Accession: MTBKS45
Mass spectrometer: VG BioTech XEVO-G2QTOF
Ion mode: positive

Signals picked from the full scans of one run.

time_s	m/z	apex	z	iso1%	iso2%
227	130.967	5.0e2	-	-	-
228	182.987	2.7e2	-	-	-
228	127.039	3.4e2	-	-	-
228	186.955	5.9e2	-	-	-
228	315.133	5.7e2	-	-	-
229	112.017	3.2e2	-	-	-
229	110.022	5.3e2	-	-	-
230	162.094	4.6e2	-	-	-
230	279.093	3.4e2	-	-	-
230	128.951	3.1e2	-	-	-
230	171.993	2.8e2	-	-	-
230	235.179	4.2e2	-	-	-
230	111.021	5.9e2	-	-	-
230	141.958	3.5e2	-	-	-
230	130.964	3.6e2	-	-	-
230	158.004	4.6e2	-	-	-
230	310.146	3.5e2	-	-	-
231	235.183	5.3e2	-	-	-
231	207.066	4.7e2	-	-	-
231	151.074	2.8e2	-	-	-
231	310.643	2.7e2	-	-	-
231	425.155	5.3e2	-	-	-
231	189.127	4.4e2	-	-	-
231	151.077	4.9e2	-	-	-
231	432.261	3.9e2	-	-	-
232	113.964	3.4e2	-	-	-
232	112.018	4.2e2	-	-	-
232	799.358	2.9e2	1	28	-
233	171.993	2.9e2	-	-	-
233	279.096	2.8e2	-	-	-
234	161.097	2.7e2	-	-	-
234	741.219	4.3e2	-	-	-
234	171.996	2.8e2	-	-	-
234	207.103	3.1e2	-	-	-
235	587.179	3.7e2	-	-	-
235	207.140	4.5e2	-	-	-
235	154.991	3.1e2	-	-	-
235	279.095	2.7e2	-	-	-
235	159.963	3.3e2	-	-	-
236	186.953	5.6e2	1	9	-
236	141.959	2.7e2	-	-	-
236	207.069	2.7e2	-	-	-
236	225.112	2.7e2	-	-	-
236	176.974	2.8e2	-	-	-
237	182.989	2.8e2	-	-	-
237	528.059	2.8e2	-	-	-
237	617.134	3.2e2	-	-	-
238	128.951	3.3e2	-	-	-
238	632.090	3.2e2	-	-	-
238	279.090	2.9e2	-	-	-
238	113.964	3.1e2	-	-	-
238	617.119	2.9e2	-	-	-
239	287.056	3.3e2	-	-	-
239	182.986	3.4e2	-	-	-
239	425.160	3.6e2	-	-	-
240	208.143	5.2e2	-	-	-
240	167.108	4.7e2	-	-	-
240	123.080	4.2e2	-	-	-
240	149.096	5.0e2	-	-	-
240	223.136	3.6e2	-	-	-
240	147.117	5.3e2	-	-	-
240	177.049	3.0e2	-	-	-
240	141.959	3.6e2	-	-	-
240	151.074	3.1e2	-	-	-
240	387.206	2.7e2	-	-	-
240	208.142	6.4e2	-	-	-
240	205.044	6.3e2	-	-	-
240	107.085	3.6e2	-	-	-
241	206.052	5.2e2	-	-	-
241	226.152	3.0e2	-	-	-
241	145.052	3.6e2	-	-	-
241	425.159	3.0e2	-	-	-
241	223.132	5.0e2	-	-	-
241	400.130	3.0e2	-	-	-
241	199.989	2.8e2	-	-	-
241	205.039	3.4e2	-	-	-
242	128.951	4.4e2	-	-	-
242	189.130	3.4e2	-	-	-
242	128.949	2.8e2	-	-	-
242	609.193	2.9e2	-	-	-
242	171.150	3.8e2	-	-	-
243	609.180	3.4e2	-	-	-
243	399.128	4.0e2	-	-	-
243	207.069	3.5e2	-	-	-
243	159.966	3.2e2	-	-	-
244	225.151	3.8e2	-	-	-
244	128.952	3.2e2	-	-	-
244	225.145	2.9e2	-	-	-
244	237.073	3.1e2	-	-	-
244	199.989	4.3e2	-	-	-
244	579.171	3.0e2	-	-	-
245	160.074	2.7e2	-	-	-
245	158.003	4.2e2	-	-	-
245	112.018	3.4e2	-	-	-
245	219.106	5.0e2	-	-	-
245	225.150	3.9e2	-	-	-
246	141.959	4.8e2	-	-	-
247	207.067	3.4e2	-	-	-
247	130.966	5.5e2	-	-	-
247	158.001	3.4e2	-	-	-
247	199.987	3.1e2	-	-	-
247	112.017	5.0e2	-	-	-
247	239.126	3.1e2	-	-	-
247	374.145	3.1e2	-	-	-
248	207.137	3.6e2	-	-	-
248	182.984	2.7e2	-	-	-
249	237.109	3.9e2	-	-	-
249	199.991	4.3e2	-	-	-
249	110.023	4.2e2	-	-	-
250	325.105	3.6e2	-	-	-
250	199.988	3.3e2	-	-	-
250	154.990	2.7e2	-	-	-
251	182.985	3.8e2	-	-	-
251	141.962	2.8e2	-	-	-
251	512.198	2.9e2	-	-	-
252	141.959	4.6e2	-	-	-
252	199.989	3.5e2	-	-	-
252	128.952	2.9e2	-	-	-
252	457.111	3.8e2	-	-	-
252	512.207	6.1e2	-	-	-
252	224.071	4.4e2	-	-	-
252	207.137	4.3e2	-	-	-
252	325.104	2.9e2	-	-	-
252	111.018	6.0e2	-	-	-
253	355.117	5.7e2	-	-	-
253	113.963	3.2e2	-	-	-
253	512.212	2.9e2	-	-	-
253	224.067	3.2e2	-	-	-
253	363.070	3.5e2	-	-	-
253	130.964	2.8e2	-	-	-
253	188.109	2.8e2	-	-	-
253	353.172	4.6e2	-	-	-
254	355.114	3.4e2	-	-	-
254	649.122	5.9e2	-	-	-
254	112.020	3.3e2	-	-	-
254	359.114	3.0e2	-	-	-
254	381.039	5.0e2	-	-	-
254	1077.154	3.4e2	-	-	-
254	391.058	2.8e2	-	-	-
254	436.031	4.9e2	-	-	-
254	1074.159	4.4e2	-	-	-
254	380.054	2.7e2	-	-	-
254	703.140	4.7e2	-	-	-
254	527.099	4.1e2	-	-	-
254	737.085	3.8e2	-	-	-
254	381.045	3.5e2	-	-	-
254	734.091	3.0e2	-	-	-
255	386.145	5.4e2	-	-	-
255	681.167	5.1e2	-	-	-
255	229.975	4.9e2	-	-	-
255	503.119	3.5e2	-	-	-
255	720.123	3.3e2	-	-	-
255	347.090	3.3e2	-	-	-
255	380.047	5.4e2	-	-	-
255	545.130	6.4e2	1	33	-
255	391.068	5.4e2	-	-	-
255	703.154	4.3e2	1	49	24
255	547.141	3.6e2	-	-	-
255	176.038	3.2e2	-	-	-
255	633.112	3.1e2	-	-	-
255	223.060	3.0e2	-	-	-
255	373.075	5.1e2	-	-	-
255	342.084	4.9e2	-	-	-
255	231.066	3.3e2	-	-	-
255	1416.250	3.4e2	-	-	-
255	519.141	2.7e2	-	-	-
255	699.197	4.5e2	-	-	-
255	119.050	2.9e2	-	-	-
255	734.081	2.8e2	-	-	-
255	412.012	2.7e2	-	-	-
255	1075.190	4.0e2	-	-	-
255	355.067	3.6e2	-	-	-
255	736.086	4.5e2	-	-	-
255	275.053	3.7e2	-	-	-
255	527.108	3.2e2	-	-	-
255	372.132	3.2e2	-	-	-
256	649.134	6.0e2	-	-	-
256	680.158	6.0e2	-	-	-
256	363.069	4.9e2	-	-	-
256	347.096	2.7e2	-	-	-
256	518.138	5.2e2	-	-	-
256	395.009	3.7e2	-	-	-
256	987.211	3.0e2	-	-	-
256	513.102	5.5e2	1	34	-
256	380.050	5.0e2	-	-	-
256	147.044	4.8e2	-	-	-
256	335.157	4.6e2	-	-	-
256	436.189	4.4e2	-	-	-
256	386.149	3.4e2	-	-	-
256	326.060	3.3e2	-	-	-
256	1074.147	3.1e2	-	-	-
256	186.955	3.1e2	-	-	-
256	240.095	3.1e2	-	-	-
256	413.013	2.6e2	-	-	-
257	391.067	3.5e2	-	-	-
257	470.182	2.7e2	1	34	-
257	1076.160	2.7e2	-	-	-
257	457.108	5.4e2	1	47	-
257	176.040	4.9e2	-	-	-
257	179.068	3.9e2	-	-	-
257	441.139	3.2e2	-	-	-
257	425.158	3.8e2	-	-	-
257	226.083	3.6e2	-	-	-
257	112.018	3.0e2	-	-	-
257	392.040	3.3e2	-	-	-
257	179.071	2.8e2	-	-	-
257	182.984	2.7e2	-	-	-
257	464.211	5.7e2	-	-	-
257	457.101	4.4e2	-	-	-
258	573.275	4.2e2	-	-	-
258	141.960	3.3e2	-	-	-
258	350.007	4.8e2	-	-	-
258	207.140	3.8e2	-	-	-
258	436.031	6.1e2	-	-	-
258	470.185	2.8e2	-	-	-
258	649.123	3.4e2	-	-	-
258	470.177	3.0e2	-	-	-
259	239.095	3.6e2	-	-	-
259	353.166	6.3e2	-	-	-
259	207.139	4.2e2	-	-	-
259	380.043	5.5e2	-	-	-
259	381.039	4.4e2	-	-	-
259	395.007	6.4e2	-	-	-
259	435.033	4.7e2	-	-	-
259	734.068	4.5e2	-	-	-
259	171.147	3.0e2	-	-	-
259	182.987	3.0e2	-	-	-
259	737.081	2.8e2	-	-	-
259	649.133	5.8e2	-	-	-
259	698.192	5.2e2	1	33	-
259	545.126	2.9e2	1	47	-
259	176.041	5.0e2	-	-	-
259	372.128	4.7e2	1	26	-
259	342.087	4.2e2	-	-	-
259	736.092	3.8e2	1	61	-
259	163.040	3.1e2	-	-	-
259	703.147	2.7e2	-	-	-
259	719.115	5.2e2	-	-	-
260	734.088	4.1e2	-	-	-
260	347.097	3.2e2	-	-	-
260	186.953	3.9e2	-	-	-
260	736.081	3.9e2	-	-	-
260	513.095	2.9e2	-	-	-
260	395.003	6.0e2	-	-	-
260	186.956	5.9e2	-	-	-
260	380.047	5.5e2	-	-	-
260	229.974	5.1e2	-	-	-
260	176.045	3.6e2	-	-	-
260	353.165	3.2e2	-	-	-
260	130.969	3.1e2	-	-	-
260	513.100	3.6e2	1	41	-
261	381.045	4.5e2	-	-	-
261	735.098	4.0e2	-	-	-
261	734.069	2.9e2	-	-	-
261	383.111	3.8e2	-	-	-
261	469.185	4.1e2	-	-	-
261	251.188	4.0e2	-	-	-
261	679.152	4.6e2	-	-	-
261	128.950	3.0e2	-	-	-
262	435.021	5.5e2	-	-	-
262	209.074	4.2e2	-	-	-
262	339.074	6.0e2	-	-	-
262	112.018	3.2e2	-	-	-
262	435.035	3.4e2	-	-	-
263	435.027	3.0e2	-	-	-
263	469.181	2.9e2	-	-	-
263	171.150	3.1e2	-	-	-
263	158.003	3.5e2	-	-	-
263	341.081	2.8e2	-	-	-
264	182.985	3.5e2	-	-	-
264	279.091	2.9e2	-	-	-
264	236.167	3.0e2	-	-	-
264	171.151	3.1e2	-	-	-
264	158.007	3.5e2	-	-	-
264	171.993	3.2e2	-	-	-
265	217.109	6.5e2	-	-	-
265	199.987	2.8e2	-	-	-
265	517.127	4.0e2	-	-	-
265	128.952	3.4e2	-	-	-
265	236.169	2.7e2	-	-	-
266	158.005	4.5e2	-	-	-
266	141.958	3.9e2	-	-	-
266	648.118	3.7e2	1	42	-
266	517.138	3.2e2	-	-	-
267	182.984	3.4e2	-	-	-
267	317.057	3.3e2	-	-	-
267	559.207	5.4e2	-	-	-
267	317.052	5.3e2	-	-	-
267	517.129	3.1e2	-	-	-
267	199.986	2.8e2	-	-	-
267	199.991	2.7e2	-	-	-
268	133.101	4.9e2	-	-	-
268	576.234	2.8e2	-	-	-
268	612.112	2.8e2	1	56	-
268	171.150	2.7e2	-	-	-
268	112.015	2.6e2	-	-	-
268	209.152	4.6e2	-	-	-
268	541.190	2.8e2	-	-	-
268	158.003	2.9e2	-	-	-
268	159.965	2.7e2	-	-	-
268	340.080	4.4e2	-	-	-
268	597.163	2.6e2	-	-	-
268	209.160	4.1e2	-	-	-
268	128.953	3.4e2	-	-	-
269	182.082	3.4e2	-	-	-
269	649.133	2.9e2	-	-	-
269	343.117	2.8e2	-	-	-
269	182.985	3.1e2	-	-	-
269	141.962	2.8e2	-	-	-
269	207.137	4.8e2	-	-	-
269	158.002	3.4e2	-	-	-
269	199.989	3.1e2	-	-	-
269	231.049	2.8e2	-	-	-
270	517.134	2.7e2	-	-	-
270	158.005	3.4e2	-	-	-
270	325.058	3.5e2	-	-	-
270	130.967	5.1e2	-	-	-
270	647.135	6.3e2	-	-	-
271	237.116	4.2e2	-	-	-
271	207.142	2.7e2	-	-	-
271	559.203	2.6e2	-	-	-
271	747.328	2.7e2	-	-	-
271	128.948	2.6e2	-	-	-
272	209.154	4.6e2	-	-	-
272	112.017	4.4e2	-	-	-
272	158.005	5.5e2	-	-	-
272	130.966	5.1e2	-	-	-
272	161.094	2.7e2	-	-	-
272	340.080	3.6e2	-	-	-
272	335.061	3.1e2	-	-	-
272	520.206	2.8e2	-	-	-
273	472.161	5.9e2	-	-	-
273	154.990	3.3e2	-	-	-
273	517.146	2.8e2	-	-	-
273	502.165	2.9e2	-	-	-
274	176.110	3.0e2	-	-	-
274	472.168	3.6e2	-	-	-
274	128.953	2.7e2	-	-	-
274	207.138	3.3e2	-	-	-
274	425.159	3.6e2	-	-	-
274	231.051	3.1e2	-	-	-
275	158.003	4.2e2	-	-	-
275	207.138	3.1e2	-	-	-
275	182.987	3.3e2	-	-	-
275	340.077	3.1e2	-	-	-
275	487.126	3.4e2	-	-	-
276	141.960	3.9e2	-	-	-
277	231.055	2.7e2	-	-	-
277	335.063	4.0e2	-	-	-
277	158.000	3.4e2	-	-	-
277	209.154	5.4e2	-	-	-
277	128.949	3.3e2	-	-	-
277	171.150	3.3e2	-	-	-
277	388.160	5.1e2	-	-	-
277	182.985	4.2e2	-	-	-
278	388.165	4.2e2	-	-	-
278	409.161	3.9e2	-	-	-
278	335.053	3.3e2	-	-	-
278	409.086	3.5e2	1	20	-
278	133.100	6.4e2	-	-	-
278	161.097	3.2e2	-	-	-
278	137.094	2.9e2	-	-	-
278	171.993	2.8e2	-	-	-
278	127.039	2.8e2	-	-	-
278	169.978	2.7e2	-	-	-
278	189.092	2.7e2	-	-	-
278	161.093	2.8e2	-	-	-
279	409.093	3.0e2	-	-	-
279	161.098	4.2e2	-	-	-
279	158.003	4.4e2	-	-	-
279	517.133	2.7e2	-	-	-
279	133.102	4.7e2	-	-	-
279	182.963	3.2e2	-	-	-
279	231.053	2.8e2	-	-	-
279	425.117	3.6e2	-	-	-
279	502.170	6.1e2	1	28	-
280	161.095	3.3e2	-	-	-
280	159.965	2.7e2	-	-	-
280	631.146	2.8e2	-	-	-
280	199.986	3.2e2	-	-	-
281	610.208	3.8e2	-	-	-
281	647.137	3.4e2	-	-	-
281	279.096	3.1e2	-	-	-
281	222.098	4.7e2	-	-	-
281	141.957	3.9e2	-	-	-
281	182.985	3.8e2	-	-	-
282	171.992	4.3e2	-	-	-
282	577.190	3.0e2	-	-	-
282	192.068	3.6e2	-	-	-
282	207.138	4.6e2	-	-	-
282	541.190	2.7e2	-	-	-
282	576.190	5.1e2	-	-	-
282	113.964	2.8e2	-	-	-
282	199.988	3.4e2	-	-	-
283	576.179	5.4e2	-	-	-
283	647.123	4.2e2	-	-	-
283	141.961	4.0e2	-	-	-
283	648.129	2.9e2	-	-	-
284	154.993	3.3e2	-	-	-
284	112.018	5.2e2	-	-	-
